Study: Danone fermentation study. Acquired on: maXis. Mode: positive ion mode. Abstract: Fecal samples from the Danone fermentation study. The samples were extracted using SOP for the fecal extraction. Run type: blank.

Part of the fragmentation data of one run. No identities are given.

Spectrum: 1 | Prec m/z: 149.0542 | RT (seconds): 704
ProductMz RA
78.997    6
99.003    9
105.034   100
115.039   9
117.012   5
126.970   10
132.082   5

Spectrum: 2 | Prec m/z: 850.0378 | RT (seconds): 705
ProductMz RA
236.961   2
249.917   3
254.959   3
296.923   2
297.931   2
319.929   5
359.947   2
451.959   4
452.950   3
501.010   2
563.963   3
583.966   5
631.734   2
655.973   3
675.933   3
675.983   13
680.828   2
696.000   2
807.879   4
808.002   100
809.001   16
810.009   6
850.040   30

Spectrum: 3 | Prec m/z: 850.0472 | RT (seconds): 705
ProductMz RA
175.987   4
319.926   3
411.936   2
432.921   2
543.961   4
563.966   4
655.973   5
675.798   2
675.980   10
808.001   100
809.001   13
810.027   2
850.041   23

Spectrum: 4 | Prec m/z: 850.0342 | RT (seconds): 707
ProductMz RA
175.989   2
185.944   2
190.883   2
246.922   3
254.972   4
297.935   2
319.936   3
359.943   3
360.926   2
369.750   2
429.971   2
431.953   3
451.968   3
523.948   3
531.722   2
543.958   11
563.964   8
655.968   5
675.981   10
693.980   3
695.984   3
808.001   100
809.006   17

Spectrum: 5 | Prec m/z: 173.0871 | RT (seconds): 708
ProductMz RA
81.034    53
85.089    42
101.064   67
118.915   49
119.951   36
122.004   45
130.059   78
131.065   31
131.925   33
132.004   67
136.934   55
145.102   36
149.010   31
150.016   100
151.074   73
153.965   36
154.092   51
154.966   35
167.947   36

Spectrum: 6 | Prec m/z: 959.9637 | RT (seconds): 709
ProductMz RA
181.079   7
247.926   6
327.023   8
381.876   5
391.937   6
433.482   5
443.349   6
467.930   6
469.919   6
490.923   8
556.679   6
557.929   7
563.747   8
583.713   11
586.904   7
601.942   6
671.737   9
690.981   7
692.735   6
717.752   6
729.939   6
734.129   8
754.053   6
759.306   7
768.297   11
778.336   8
780.685   6
825.977   13
839.921   6
857.722   10
922.012   11
955.884   9
957.764   6
957.843   8
957.990   100
959.971   37

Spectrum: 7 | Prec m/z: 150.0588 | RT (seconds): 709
ProductMz RA
89.050    11
105.033   100
106.037   16
108.991   7
122.021   5
124.080   6
133.088   12

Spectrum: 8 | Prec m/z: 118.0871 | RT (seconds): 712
ProductMz RA
94.946    6
118.086   100

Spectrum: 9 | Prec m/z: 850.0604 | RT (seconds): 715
ProductMz RA
212.917   3
227.930   5
232.922   2
237.969   3
246.916   4
248.915   3
299.925   4
308.959   3
317.931   2
319.931   2
331.678   2
337.110   3
346.983   3
359.945   3
411.937   4
451.950   3
543.971   3
551.562   3
563.961   3
583.981   3
635.956   3
654.670   2
675.984   8
695.976   2
803.281   2
807.892   2
807.998   100
808.942   3
808.998   20
809.745   2
820.697   2
850.049   34

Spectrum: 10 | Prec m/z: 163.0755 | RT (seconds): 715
ProductMz RA
102.969   5
105.032   82
116.970   6
119.000   5
128.072   7
145.046   6
151.976   6
163.077   100

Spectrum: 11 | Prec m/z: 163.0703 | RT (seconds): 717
ProductMz RA
89.058    12
95.051    10
105.032   100
106.039   16
110.022   9
119.001   8
137.963   8
139.985   14
140.073   7
149.028   12

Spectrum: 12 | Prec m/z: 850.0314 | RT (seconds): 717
ProductMz RA
212.912   3
243.943   2
245.937   12
246.920   3
247.925   3
254.973   2
319.936   6
337.951   2
431.948   4
451.948   2
471.962   4
523.951   3
543.959   4
563.966   4
583.969   5
655.968   4
663.394   3
675.984   8
695.984   3
807.901   6
808.000   100
808.906   2
809.004   21
810.006   4

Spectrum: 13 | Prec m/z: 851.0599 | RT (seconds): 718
ProductMz RA
175.986   4
185.945   3
239.029   2
243.938   2
245.936   3
248.919   2
255.971   2
299.926   3
319.935   6
320.931   3
339.950   3
348.970   3
359.941   3
411.943   4
431.948   2
471.961   2
508.823   3
523.961   2
563.935   2
563.972   5
583.980   2
635.968   5
655.980   5
675.917   2
675.991   5
676.984   3
695.980   2
807.864   2
808.005   100
809.010   21
809.998   4
851.060   5

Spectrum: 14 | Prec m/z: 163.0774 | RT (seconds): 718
ProductMz RA
77.041    7
96.045    7
98.948    6
105.033   82
106.033   6
108.089   9
116.972   8
117.074   5
117.980   14
134.970   6
145.088   6
148.049   11
163.076   100

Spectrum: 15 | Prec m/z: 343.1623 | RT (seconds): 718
ProductMz RA
105.032   19
106.031   3
125.097   3
137.135   3
149.058   4
154.978   3
163.075   100
164.078   18
175.985   3
208.854   3
210.967   3
226.869   2
227.236   4
244.960   4
252.921   3
253.047   3
256.944   3
283.019   3
285.031   2
303.364   3
304.020   2
309.865   4
313.058   2
314.938   3
318.891   3
318.920   3
319.874   3
322.921   2
327.013   2
327.875   4
341.209   3

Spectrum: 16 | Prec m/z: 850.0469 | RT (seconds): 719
ProductMz RA
212.912   2
246.920   3
319.937   3
328.980   2
450.938   2
451.958   3
543.954   3
563.929   2
563.971   9
635.949   2
655.968   4
675.980   12
676.981   2
693.996   3
807.789   2
807.883   4
808.003   100
809.005   23
810.007   4
850.047   34

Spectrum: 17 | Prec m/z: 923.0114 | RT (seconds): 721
ProductMz RA
185.950   3
227.927   3
229.922   5
245.937   7
247.933   18
248.916   5
250.911   6
256.965   4
299.924   3
319.932   8
321.928   16
339.940   4
341.936   4
342.916   3
431.949   3
433.941   5
451.954   4
453.949   11
454.936   3
543.961   4
545.958   7
563.970   3
565.962   18
566.959   4
657.968   4
675.980   3
677.978   41
678.982   8
789.989   52
790.993   9
808.004   3
923.013   100

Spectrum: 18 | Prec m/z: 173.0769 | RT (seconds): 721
ProductMz RA
84.958    6
97.063    7
109.101   8
122.022   5
132.002   12
132.042   7
139.073   16
143.034   5
149.947   7
149.995   6
150.015   15
154.975   9
173.076   100

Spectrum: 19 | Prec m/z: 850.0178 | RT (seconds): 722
ProductMz RA
173.994   2
175.988   3
245.936   5
248.912   2
431.942   5
471.967   3
543.963   10
563.972   7
655.972   3
675.983   9
807.891   3
807.998   100
809.001   17
809.999   6

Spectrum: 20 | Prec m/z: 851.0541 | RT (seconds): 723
ProductMz RA
134.997   2
235.988   2
245.937   6
246.915   2
248.919   2
299.918   2
315.941   3
319.928   3
320.914   2
359.946   2
431.968   2
543.962   4
563.968   3
583.979   4
655.976   5
675.987   10
695.982   2
808.000   100
808.909   2
809.006   20
809.973   2
810.027   2
851.057   9

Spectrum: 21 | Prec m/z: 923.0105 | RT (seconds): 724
ProductMz RA
175.989   4
229.922   4
245.935   4
247.932   17
250.912   6
256.964   3
299.925   3
319.934   5
321.932   10
339.941   4
341.932   3
431.949   3
433.944   4
451.951   3
453.949   8
454.934   4
545.956   7
563.969   4
565.964   17
566.954   4
655.974   3
657.971   4
675.977   3
677.975   42
678.976   7
789.989   52
790.994   8
923.012   100

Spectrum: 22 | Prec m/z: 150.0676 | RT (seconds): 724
ProductMz RA
86.992    7
89.058    24
95.036    10
95.050    8
98.991    7
105.033   100
107.041   19
108.988   7
118.945   12
122.023   11
128.017   11
135.059   10
141.062   8

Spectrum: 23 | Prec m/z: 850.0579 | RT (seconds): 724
ProductMz RA
246.916   3
247.930   3
254.974   3
299.922   2
431.957   3
451.944   3
469.967   2
563.969   4
655.975   3
675.983   7
808.003   100
809.007   15
809.103   2
850.049   24

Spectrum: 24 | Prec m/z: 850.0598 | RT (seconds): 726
ProductMz RA
154.998   2
175.989   3
182.965   4
230.934   3
234.970   3
236.957   4
244.944   2
245.936   2
247.935   4
250.913   3
254.971   5
268.002   2
321.926   3
357.960   3
369.957   2
433.902   2
441.970   2
471.966   3
503.934   2
524.897   2
543.957   2
563.992   3
564.949   3
581.976   2
583.970   3
655.653   3
655.971   3
656.587   2
675.972   10
693.982   2
695.989   4
764.478   2
808.000   100
808.260   2
808.998   29
810.008   5

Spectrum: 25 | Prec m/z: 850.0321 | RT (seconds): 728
ProductMz RA
175.986   3
245.938   5
246.922   3
248.917   5
299.926   2
319.929   4
359.943   3
449.929   2
452.953   3
543.962   4
563.966   7
565.771   2
635.983   2
675.983   11
693.993   3
695.988   2
808.002   100
809.003   11
819.869   2

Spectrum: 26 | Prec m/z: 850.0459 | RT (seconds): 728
ProductMz RA
238.954   2
245.934   7
247.927   2
319.935   3
411.947   3
451.958   2
452.955   3
471.967   2
543.958   3
545.000   2
563.931   3
563.966   5
586.812   2
655.982   2
675.981   8
695.989   3
736.721   2
807.998   100
808.924   3
809.006   18
809.802   2
810.012   5
850.047   30

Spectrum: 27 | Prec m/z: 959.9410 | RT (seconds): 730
ProductMz RA
186.984   6
193.976   6
209.962   6
230.959   5
232.889   5
233.066   5
244.924   7
245.083   5
254.970   5
304.147   4
337.084   5
355.902   5
368.788   6
420.731   7
433.946   11
470.930   6
490.114   6
498.485   7
550.873   6
580.643   5
586.713   4
629.777   5
670.637   5
713.934   4
756.517   6
770.815   5
797.964   6
822.614   5
825.993   5
828.406   7
866.262   8
897.072   6
941.962   7
957.344   6
957.881   6
957.986   100

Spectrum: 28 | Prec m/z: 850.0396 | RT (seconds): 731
ProductMz RA
236.952   2
245.937   5
246.920   2
461.162   2
523.955   2
543.965   3
563.972   5
564.974   2
583.973   2
635.971   3
675.991   6
807.900   5
808.000   100
809.001   18
809.995   2
850.046   23

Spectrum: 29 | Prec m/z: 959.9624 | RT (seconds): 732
ProductMz RA
229.915   6
245.938   9
254.969   6
285.024   9
337.088   8
361.078   6
376.896   6
380.930   11
400.118   10
446.100   9
459.027   8
474.410   12
485.149   9
520.425   6
546.069   7
559.640   10
565.958   6
568.000   8
569.981   7
581.952   9
620.916   8
624.637   7
674.776   6
683.647   8
692.954   12
693.955   6
695.805   7
713.983   6
744.762   7
795.573   7
806.971   6
832.816   8
880.448   7
922.018   8
957.986   100
958.287   6

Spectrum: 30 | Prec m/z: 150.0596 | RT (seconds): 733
ProductMz RA
86.065    13
95.047    32
105.031   100
106.035   13
112.956   12
119.020   25
119.837   23
121.030   15
121.100   13
122.018   28
132.001   21
146.027   12

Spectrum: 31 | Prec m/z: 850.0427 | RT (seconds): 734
ProductMz RA
183.953   2
234.960   3
245.943   9
247.929   3
250.913   2
319.934   4
328.968   3
339.942   5
348.977   2
359.025   2
359.954   2
375.952   2
451.954   4
503.949   2
523.950   5
543.669   4
543.962   2
545.880   2
656.978   3
675.987   9
676.985   2
693.992   3
807.928   13
808.001   100
808.161   2
809.011   21
850.045   28

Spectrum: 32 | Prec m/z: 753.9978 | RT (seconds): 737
ProductMz RA
180.924   5
200.935   5
243.938   5
246.920   5
252.929   11
259.915   6
261.903   6
263.892   6
291.935   5
294.942   7
299.926   6
305.113   8
366.900   7
375.913   5
380.025   5
384.752   5
441.811   7
482.393   7
539.810   5
552.713   6
554.925   5
559.933   8
599.902   5
600.026   9
602.807   5
637.519   6
640.791   6
662.633   5
675.983   5
711.959   100
712.913   9
712.964   8
713.952   7
714.018   7
714.962   8
753.991   13

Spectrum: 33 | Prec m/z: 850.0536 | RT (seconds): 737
ProductMz RA
245.934   5
543.952   3
563.968   2
564.966   2
583.974   2
655.977   3
675.978   10
693.984   4
807.999   100
809.004   14
809.105   2
810.008   3
850.043   31

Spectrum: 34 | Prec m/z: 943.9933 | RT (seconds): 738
ProductMz RA
395.483   10
412.757   5
442.909   6
474.721   6
484.090   7
502.665   5
542.627   10
542.699   5
559.654   5
590.695   5
593.709   8
608.726   8
631.569   5
642.685   6
652.732   6
668.692   9
672.472   6
679.747   5
692.716   10
726.596   6
750.848   7
782.756   8
797.672   8
802.524   5
802.850   7
845.789   6
856.821   5
864.639   12
885.414   5
906.497   6
917.598   6
939.762   7
941.642   8
943.992   100

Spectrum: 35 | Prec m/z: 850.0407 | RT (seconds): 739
ProductMz RA
232.920   3
236.960   3
328.968   2
339.935   2
348.982   2
431.935   2
471.956   3
543.960   5
561.974   2
563.974   4
655.982   4
675.988   20
676.978   3
693.991   5
699.715   2
807.814   2
807.930   9
808.003   100
809.004   18
810.002   5
850.044   19

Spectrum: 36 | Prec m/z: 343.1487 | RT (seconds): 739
ProductMz RA
94.063    5
105.036   13
106.038   3
138.999   3
141.089   6
149.058   9
163.075   100
164.078   11
173.894   3
223.132   3
233.875   5
255.969   3
261.002   4
264.903   5
265.036   5
266.033   4
268.967   5
273.139   4
289.030   6
294.871   3
296.932   4
299.038   10
299.139   6
307.264   4
309.254   3
310.668   7
312.892   7
316.982   3
327.206   6
337.876   5
339.818   6
341.266   5

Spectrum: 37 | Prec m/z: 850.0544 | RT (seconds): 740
ProductMz RA
245.935   4
246.925   8
247.929   2
248.913   2
254.965   3
256.963   2
259.945   3
319.935   2
411.949   4
431.905   3
431.953   3
451.947   2
471.965   2
507.789   3
523.943   3
543.964   5
563.969   7
655.969   3
675.925   3
675.983   9
693.994   4
695.990   2
807.999   100
809.013   15
850.045   21

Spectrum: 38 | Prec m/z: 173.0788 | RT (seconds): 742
ProductMz RA
84.961    5
89.058    5
100.992   7
122.012   4
133.013   7
144.977   5
150.012   21
151.018   7
155.104   12
166.986   5
173.080   100

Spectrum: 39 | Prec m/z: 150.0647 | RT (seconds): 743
ProductMz RA
89.059    12
95.054    10
96.061    14
100.026   8
105.034   100
123.086   16
132.002   11
135.107   11
150.064   53

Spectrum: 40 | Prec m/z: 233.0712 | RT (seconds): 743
ProductMz RA
84.962    51
100.039   55
107.089   65
142.996   43
167.962   35
175.108   51
188.922   55
191.243   35
201.923   65
203.980   41
205.939   65
207.129   61
209.066   67
210.978   37
211.942   84
212.983   47
215.023   100
215.178   45
218.071   65
225.060   37
227.961   35
